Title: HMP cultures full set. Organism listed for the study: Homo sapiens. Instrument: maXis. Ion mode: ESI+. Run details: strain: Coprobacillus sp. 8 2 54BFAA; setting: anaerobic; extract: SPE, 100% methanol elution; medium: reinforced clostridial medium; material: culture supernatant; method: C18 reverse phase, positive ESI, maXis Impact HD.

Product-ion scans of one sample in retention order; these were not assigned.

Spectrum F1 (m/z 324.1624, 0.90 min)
96.080 (111), 112.087 (295), 115.087 (156), 130.066 (281), 131.059 (97), 132.084 (97), 140.083 (109), 141.108 (231), 153.068 (106), 164.092 (337), 167.089 (106), 168.077 (109), 170.061 (178), 182.043 (109), 182.069 (120), 183.123 (237), 183.149 (206), 195.087 (228), 196.117 (100), 200.151 (459), 210.091 (960), 211.089 (100), 212.102 (203), 213.087 (351), 229.156 (392), 235.135 (92), 237.094 (145), 244.139 (128), 245.138 (97), 263.111 (139), 269.161 (387), 272.137 (999), 274.123 (100), 289.164 (214), 292.162 (626), 301.159 (484)

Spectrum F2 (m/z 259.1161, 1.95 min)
84.082 (64), 86.097 (54), 125.073 (67), 141.103 (67), 144.084 (58), 166.105 (77), 169.074 (93), 175.120 (77), 180.126 (80), 183.118 (80), 195.014 (77), 195.075 (54), 205.100 (58), 208.075 (48), 212.044 (54), 225.125 (77), 235.046 (54), 235.126 (131), 240.065 (67), 241.020 (96), 242.104 (74), 259.117 (999)

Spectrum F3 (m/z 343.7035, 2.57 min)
86.096 (79), 112.087 (116), 113.073 (23), 116.069 (33), 120.083 (76), 121.082 (17), 127.086 (94), 128.094 (22), 129.109 (18), 132.102 (32), 133.108 (17), 140.084 (37), 142.098 (382), 154.103 (19), 155.081 (77), 156.095 (174), 157.109 (73), 169.109 (163), 172.109 (27), 182.097 (17), 183.113 (29), 183.151 (72), 185.162 (49), 186.136 (88), 197.103 (98), 214.130 (337), 215.137 (55), 216.132 (39), 217.133 (40), 225.163 (18), 229.156 (999), 230.159 (110), 294.152 (20), 295.186 (26), 311.183 (102), 342.188 (20)

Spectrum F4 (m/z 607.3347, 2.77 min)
86.096 (88), 120.080 (37), 127.085 (42), 129.101 (16), 133.060 (35), 136.076 (184), 155.081 (135), 183.149 (85), 185.163 (86), 186.169 (14), 211.144 (16), 213.087 (59), 213.159 (100), 214.164 (17), 217.134 (79), 230.113 (999), 231.116 (107), 232.119 (14), 240.170 (32), 245.128 (65), 252.132 (26), 261.124 (24), 268.167 (17), 337.223 (76), 343.201 (16), 365.219 (93), 366.217 (19), 376.223 (39), 388.190 (17), 399.203 (21), 408.191 (23), 473.272 (20), 581.345 (19), 592.350 (26), 594.323 (49), 595.325 (16)

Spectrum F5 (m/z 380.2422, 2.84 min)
86.098 (116), 95.061 (61), 109.061 (42), 114.055 (38), 115.088 (36), 116.070 (49), 118.078 (60), 120.082 (45), 130.069 (44), 137.106 (33), 147.077 (33), 152.070 (67), 154.103 (33), 156.073 (38), 163.105 (35), 164.079 (41), 170.076 (34), 171.109 (46), 178.137 (43), 180.113 (999), 181.116 (60), 208.105 (49), 227.104 (35), 229.105 (51), 229.125 (36), 229.156 (323), 230.160 (35), 237.163 (34), 245.129 (41), 246.159 (36), 247.036 (50), 293.198 (92), 321.135 (41), 321.191 (301), 322.193 (60), 378.236 (40)

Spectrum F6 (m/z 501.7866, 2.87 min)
86.096 (527), 87.100 (71), 116.072 (53), 119.049 (70), 120.080 (368), 127.087 (192), 136.075 (705), 137.070 (59), 143.118 (55), 155.083 (275), 185.164 (727), 186.165 (99), 198.126 (62), 213.131 (57), 213.160 (465), 214.166 (62), 217.132 (271), 218.125 (81), 229.154 (999), 230.115 (50), 230.155 (107), 233.130 (106), 245.129 (178), 268.167 (63), 286.178 (171), 359.207 (68), 376.214 (83), 383.228 (620), 384.221 (112), 384.251 (63), 387.721 (58), 388.218 (50), 399.199 (197), 400.195 (66), 408.187 (58), 473.284 (63)

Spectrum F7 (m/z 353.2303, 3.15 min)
95.046 (67), 109.068 (57), 126.059 (65), 142.118 (41), 142.175 (34), 161.087 (52), 167.083 (46), 182.102 (44), 196.139 (54), 197.132 (41), 198.136 (49), 202.068 (93), 204.092 (85), 223.095 (67), 229.064 (57), 265.026 (49), 267.154 (57), 281.019 (41), 286.034 (52), 290.078 (62), 292.127 (119), 295.201 (49), 296.108 (83), 297.054 (70), 299.207 (52), 309.207 (95), 312.043 (31), 318.096 (41), 326.126 (46), 333.165 (85), 347.146 (41), 351.163 (44), 351.216 (160), 353.229 (999)

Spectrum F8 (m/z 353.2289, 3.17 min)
93.064 (141), 95.070 (106), 110.087 (110), 131.072 (110), 168.138 (93), 181.131 (155), 184.029 (80), 186.985 (137), 188.972 (97), 190.085 (159), 194.074 (75), 197.131 (110), 207.108 (71), 209.077 (106), 240.017 (102), 256.020 (66), 262.143 (124), 269.005 (71), 281.104 (110), 285.079 (80), 285.108 (97), 286.063 (93), 295.306 (53), 304.107 (75), 307.244 (110), 308.203 (141), 309.140 (88), 312.176 (88), 315.054 (84), 326.034 (53), 328.122 (80), 330.051 (80), 330.083 (115), 330.181 (66), 351.206 (181), 353.228 (999)

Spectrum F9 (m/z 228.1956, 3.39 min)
86.096 (675), 95.084 (648), 97.094 (621), 107.082 (486), 109.100 (513), 110.054 (675), 114.055 (324), 127.081 (486), 133.103 (810), 147.122 (891), 149.058 (702), 151.107 (432), 151.146 (432), 163.111 (459), 175.029 (810), 175.149 (567), 181.103 (810), 181.132 (675), 183.111 (648), 183.149 (756), 184.073 (810), 184.134 (918), 193.158 (972), 199.144 (351), 202.028 (756), 206.057 (999), 211.156 (756), 211.178 (837), 228.198 (540)

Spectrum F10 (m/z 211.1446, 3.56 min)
80.050 (42), 86.097 (82), 87.040 (34), 98.062 (98), 98.972 (50), 100.099 (34), 122.071 (32), 125.986 (40), 135.099 (40), 138.126 (124), 154.067 (38), 155.154 (88), 164.999 (44), 171.048 (66), 174.936 (50), 183.150 (44), 201.107 (80), 211.146 (999)

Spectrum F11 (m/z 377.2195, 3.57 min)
120.082 (84), 137.137 (109), 164.871 (74), 181.050 (51), 198.979 (61), 214.879 (80), 247.098 (67), 254.982 (77), 305.132 (80), 313.113 (87), 318.175 (71), 319.095 (55), 331.112 (84), 333.068 (67), 333.331 (45), 339.412 (84), 344.130 (161), 350.831 (42), 355.057 (84), 357.055 (61), 375.213 (55), 377.223 (999)

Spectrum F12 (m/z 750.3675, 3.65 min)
97.088 (26), 98.989 (66), 106.065 (27), 127.038 (369), 142.026 (169), 152.071 (112), 164.069 (22), 166.029 (31), 167.033 (28), 184.037 (120), 185.040 (38), 207.008 (45), 212.056 (22), 225.017 (100), 232.031 (35), 243.028 (84), 250.047 (129), 251.045 (39), 263.080 (25), 268.060 (102), 285.246 (55), 286.067 (589), 287.071 (57), 405.079 (123), 406.085 (30), 448.123 (999), 449.126 (164), 449.171 (26), 449.486 (21), 450.127 (35), 451.127 (25), 451.177 (21), 560.057 (25), 605.146 (24), 732.359 (45), 750.365 (155)

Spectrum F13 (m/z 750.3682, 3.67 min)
86.062 (14), 87.064 (19), 98.984 (46), 127.040 (120), 134.059 (25), 142.028 (142), 152.072 (58), 156.049 (17), 166.028 (18), 177.063 (13), 184.035 (101), 188.099 (16), 207.005 (39), 225.018 (122), 232.038 (38), 236.072 (18), 243.028 (112), 245.021 (15), 250.046 (78), 268.059 (84), 285.256 (19), 286.069 (444), 287.067 (42), 304.081 (19), 405.083 (122), 406.081 (24), 430.111 (47), 448.122 (999), 449.126 (241), 450.131 (16), 587.969 (14), 729.243 (15), 732.356 (29), 733.364 (14), 738.668 (15), 750.367 (194)

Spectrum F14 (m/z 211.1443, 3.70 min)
98.060 (162), 114.085 (31), 125.097 (29), 138.130 (87), 139.042 (60), 147.990 (51), 153.018 (63), 154.070 (80), 155.141 (46), 183.150 (94), 184.162 (73), 188.067 (68), 211.147 (999)

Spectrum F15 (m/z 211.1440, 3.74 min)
81.059 (90), 86.097 (249), 98.051 (81), 154.076 (123), 168.045 (87), 172.959 (48), 183.145 (72), 184.117 (114), 184.152 (48), 203.061 (57), 211.145 (999)

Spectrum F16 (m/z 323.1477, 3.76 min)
125.098 (36), 131.070 (36), 134.930 (27), 157.994 (38), 159.012 (43), 168.903 (34), 184.012 (33), 198.929 (58), 238.961 (36), 247.084 (31), 251.128 (63), 252.073 (36), 258.933 (42), 261.100 (36), 262.972 (112), 272.984 (45), 275.094 (42), 282.917 (40), 295.153 (29), 300.092 (69), 303.098 (33), 317.120 (34), 318.107 (36), 321.060 (54), 323.146 (999)

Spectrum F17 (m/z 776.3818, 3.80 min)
86.061 (52), 98.983 (36), 108.053 (22), 109.024 (24), 110.034 (22), 120.078 (22), 122.059 (43), 124.049 (22), 124.073 (32), 127.039 (339), 128.042 (46), 132.045 (21), 142.028 (50), 152.069 (46), 162.918 (20), 181.043 (24), 184.038 (67), 207.003 (53), 223.937 (20), 225.012 (104), 232.034 (28), 243.025 (81), 244.032 (43), 250.049 (122), 268.060 (161), 286.068 (266), 288.058 (22), 333.116 (22), 405.076 (102), 406.081 (22), 412.117 (38), 448.120 (999), 449.124 (189), 450.133 (37), 592.969 (22), 776.381 (303)

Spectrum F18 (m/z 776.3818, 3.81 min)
98.984 (35), 109.027 (39), 122.059 (16), 127.039 (330), 128.043 (46), 134.055 (18), 140.080 (16), 142.025 (115), 152.073 (99), 184.037 (118), 186.041 (15), 207.008 (29), 217.057 (15), 225.018 (125), 226.019 (29), 243.028 (125), 244.032 (19), 250.044 (59), 268.056 (77), 269.058 (16), 286.067 (569), 286.115 (19), 287.069 (32), 287.091 (28), 311.253 (24), 405.078 (155), 430.111 (42), 448.028 (14), 448.121 (999), 449.121 (87), 450.130 (25), 519.796 (14), 615.322 (18), 741.939 (14), 758.382 (21), 776.385 (204)

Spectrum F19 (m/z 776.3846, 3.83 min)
85.028 (13), 86.057 (16), 97.027 (11), 98.986 (19), 124.013 (21), 127.039 (212), 142.025 (78), 152.072 (46), 166.025 (41), 184.036 (110), 185.041 (20), 207.001 (20), 225.014 (103), 226.025 (14), 232.043 (13), 243.027 (143), 244.030 (19), 250.047 (131), 251.049 (14), 261.038 (12), 268.059 (112), 286.069 (532), 287.072 (47), 288.065 (14), 304.083 (13), 311.248 (12), 405.080 (126), 406.080 (17), 412.100 (14), 430.125 (17), 448.121 (999), 449.125 (155), 450.132 (27), 614.344 (15), 758.378 (35), 776.380 (243)

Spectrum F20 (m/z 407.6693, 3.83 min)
118.919 (165), 136.932 (999), 147.004 (204), 154.941 (407), 155.079 (262), 156.950 (184), 159.028 (233), 177.011 (145), 177.939 (204), 188.025 (233), 190.067 (145), 202.937 (310), 228.989 (223), 229.048 (155), 244.958 (611), 248.964 (116), 262.953 (757), 280.972 (262), 281.976 (175), 282.926 (310), 293.178 (310), 294.184 (194), 311.186 (223), 330.975 (252), 351.991 (184), 361.223 (194), 386.152 (854), 405.247 (184)

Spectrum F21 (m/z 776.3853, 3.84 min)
86.058 (17), 98.984 (51), 109.025 (14), 124.077 (10), 127.038 (172), 128.069 (11), 134.058 (18), 135.067 (10), 142.026 (68), 152.070 (43), 166.024 (22), 184.038 (87), 207.004 (16), 225.017 (130), 226.021 (12), 232.040 (20), 243.027 (115), 244.060 (12), 250.048 (99), 268.058 (71), 286.069 (383), 287.072 (41), 304.078 (16), 311.257 (22), 405.080 (168), 406.088 (12), 430.110 (14), 448.122 (999), 449.125 (153), 450.123 (12), 758.378 (23), 776.385 (235)

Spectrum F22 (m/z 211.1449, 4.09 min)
77.002 (53), 84.031 (61), 114.092 (148), 126.081 (58), 133.104 (63), 153.023 (34), 171.036 (79), 180.946 (34), 183.152 (106), 194.110 (58), 211.145 (999)

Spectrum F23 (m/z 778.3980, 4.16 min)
79.053 (29), 81.034 (23), 81.052 (19), 98.983 (31), 122.062 (25), 127.038 (288), 128.044 (31), 129.066 (25), 134.054 (25), 142.038 (38), 152.070 (88), 166.025 (60), 170.080 (23), 171.009 (20), 184.036 (112), 188.094 (34), 207.006 (28), 225.014 (119), 243.026 (65), 250.041 (70), 251.057 (25), 268.055 (50), 286.067 (379), 304.063 (19), 305.081 (21), 313.276 (42), 354.032 (22), 405.078 (148), 406.089 (21), 430.114 (35), 448.122 (999), 449.129 (213), 450.129 (71), 520.695 (20), 606.148 (22), 778.398 (167)

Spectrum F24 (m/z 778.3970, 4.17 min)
98.984 (22), 127.040 (107), 140.072 (23), 142.029 (52), 152.068 (48), 166.024 (30), 184.036 (111), 185.021 (43), 211.145 (22), 221.129 (22), 225.009 (101), 243.028 (186), 245.917 (22), 250.047 (72), 250.080 (25), 268.056 (131), 282.280 (27), 286.071 (412), 286.129 (30), 287.071 (79), 313.281 (39), 405.082 (98), 406.083 (34), 430.120 (29), 448.123 (999), 449.120 (154), 450.124 (60), 493.857 (22), 536.264 (22), 567.174 (27), 621.569 (30), 653.072 (24), 662.632 (25), 760.388 (47), 775.413 (36), 778.403 (233)

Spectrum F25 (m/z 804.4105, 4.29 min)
74.933 (22), 98.985 (81), 123.072 (25), 124.077 (34), 127.039 (365), 128.041 (37), 128.055 (27), 142.026 (114), 152.070 (120), 166.029 (22), 170.081 (43), 184.034 (107), 202.025 (25), 207.006 (69), 220.035 (29), 225.017 (151), 226.017 (22), 243.026 (195), 250.048 (40), 268.057 (127), 286.069 (584), 287.074 (56), 288.069 (28), 339.294 (32), 359.128 (26), 405.083 (113), 406.094 (24), 421.681 (22), 430.119 (21), 447.829 (28), 448.118 (999), 449.125 (254), 450.124 (49), 642.351 (38), 787.407 (22), 804.404 (316)

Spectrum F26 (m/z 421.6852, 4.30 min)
103.035 (190), 124.001 (190), 130.998 (231), 136.933 (900), 143.000 (157), 154.942 (751), 161.015 (239), 172.960 (380), 178.949 (173), 182.996 (140), 190.964 (140), 196.954 (396), 227.079 (231), 238.965 (182), 248.914 (99), 256.974 (503), 262.964 (999), 274.985 (371), 280.974 (190), 298.982 (206), 319.094 (165), 321.207 (256), 326.951 (173), 329.060 (173), 337.106 (140), 339.220 (149), 348.087 (248), 362.025 (173), 365.029 (157), 372.131 (239), 379.085 (165), 392.936 (173), 400.671 (140), 401.179 (149), 406.856 (215), 419.231 (157)

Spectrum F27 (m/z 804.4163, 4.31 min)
86.060 (31), 98.980 (18), 99.046 (11), 127.039 (174), 134.060 (26), 142.026 (67), 152.072 (73), 166.026 (32), 170.095 (12), 184.037 (63), 207.006 (14), 220.040 (13), 225.019 (102), 226.012 (13), 232.039 (22), 243.028 (76), 250.049 (78), 268.058 (76), 286.071 (355), 287.072 (34), 288.074 (11), 304.082 (12), 339.295 (31), 405.081 (143), 406.082 (16), 430.111 (31), 448.124 (999), 449.129 (161), 450.124 (24), 581.311 (12), 642.361 (19), 786.385 (11), 786.435 (14), 802.682 (10), 804.416 (220)

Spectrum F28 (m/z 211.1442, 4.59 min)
98.063 (131), 116.013 (73), 116.958 (102), 124.081 (61), 131.003 (61), 138.127 (57), 147.948 (54), 149.941 (48), 154.067 (73), 180.985 (51), 183.142 (61), 211.145 (999)

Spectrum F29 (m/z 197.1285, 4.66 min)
74.929 (184), 123.090 (115), 154.970 (161), 163.039 (175), 174.966 (101), 179.113 (120), 180.100 (74), 185.975 (55), 197.130 (999)

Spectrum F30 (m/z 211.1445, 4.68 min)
84.959 (67), 86.076 (56), 86.096 (128), 91.050 (53), 99.063 (45), 114.089 (118), 128.986 (72), 138.128 (48), 151.085 (53), 154.067 (61), 167.004 (37), 169.027 (53), 183.156 (56), 185.061 (85), 185.107 (59), 187.145 (51), 194.116 (69), 204.906 (43), 211.146 (999)

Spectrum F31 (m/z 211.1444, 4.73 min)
84.958 (55), 86.095 (229), 114.091 (52), 115.092 (80), 125.004 (75), 138.135 (95), 149.940 (62), 153.063 (85), 154.076 (130), 155.149 (77), 166.112 (70), 172.114 (57), 193.047 (50), 211.146 (999)

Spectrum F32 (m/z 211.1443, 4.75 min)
86.095 (342), 114.095 (152), 131.931 (61), 139.129 (47), 155.073 (68), 161.086 (64), 166.956 (95), 183.146 (173), 184.153 (95), 185.161 (54), 187.145 (68), 211.146 (999)

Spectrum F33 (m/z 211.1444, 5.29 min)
86.097 (102), 98.062 (58), 108.038 (93), 144.066 (63), 153.069 (66), 169.951 (41), 183.146 (93), 205.033 (60), 211.145 (999)

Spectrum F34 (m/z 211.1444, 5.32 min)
86.096 (102), 98.061 (74), 114.089 (84), 126.913 (88), 144.001 (102), 145.070 (39), 154.077 (84), 183.152 (105), 211.145 (999)

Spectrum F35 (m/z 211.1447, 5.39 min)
86.095 (60), 98.059 (230), 111.053 (50), 114.089 (150), 137.987 (107), 160.942 (80), 163.169 (63), 183.141 (53), 183.160 (43), 184.956 (93), 185.163 (50), 196.107 (100), 211.146 (999)

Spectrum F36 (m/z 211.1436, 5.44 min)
86.093 (50), 88.036 (66), 95.027 (79), 98.059 (85), 107.086 (82), 135.090 (69), 153.127 (69), 155.007 (54), 169.099 (98), 177.139 (60), 183.131 (117), 198.090 (76), 211.141 (999)

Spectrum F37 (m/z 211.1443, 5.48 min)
84.081 (63), 85.037 (60), 86.094 (63), 90.909 (82), 98.070 (57), 101.060 (71), 113.965 (57), 114.090 (63), 143.997 (71), 167.114 (90), 168.074 (55), 187.106 (65), 211.146 (999)

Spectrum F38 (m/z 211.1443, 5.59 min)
86.098 (296), 98.069 (81), 99.066 (101), 112.992 (121), 129.974 (74), 143.992 (84), 153.060 (64), 155.153 (74), 167.085 (64), 183.147 (182), 183.209 (37), 185.162 (64), 198.976 (91), 211.145 (999)

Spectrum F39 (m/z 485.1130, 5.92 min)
89.064 (59), 111.077 (31), 154.080 (54), 158.986 (31), 174.045 (38), 195.111 (36), 200.928 (40), 202.014 (24), 207.013 (42), 244.934 (42), 259.937 (35), 287.015 (35), 294.169 (19), 295.094 (43), 299.067 (38), 303.126 (38), 312.144 (33), 323.922 (47), 349.112 (35), 358.074 (36), 383.122 (33), 419.022 (40), 419.141 (31), 425.998 (47), 429.015 (45), 459.006 (23), 465.128 (23), 467.172 (35), 470.344 (21), 485.115 (999)

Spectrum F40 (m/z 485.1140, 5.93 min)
149.046 (25), 174.917 (21), 190.891 (26), 195.005 (32), 198.128 (16), 201.064 (35), 207.033 (22), 217.100 (16), 223.076 (19), 223.161 (30), 224.068 (28), 226.047 (21), 234.154 (30), 254.928 (18), 256.953 (17), 299.064 (18), 301.998 (38), 302.043 (22), 314.087 (24), 332.029 (20), 356.875 (18), 360.023 (25), 396.960 (18), 414.984 (18), 427.212 (15), 435.190 (16), 439.037 (13), 442.024 (24), 466.521 (24), 467.391 (20), 482.276 (19), 485.111 (999)
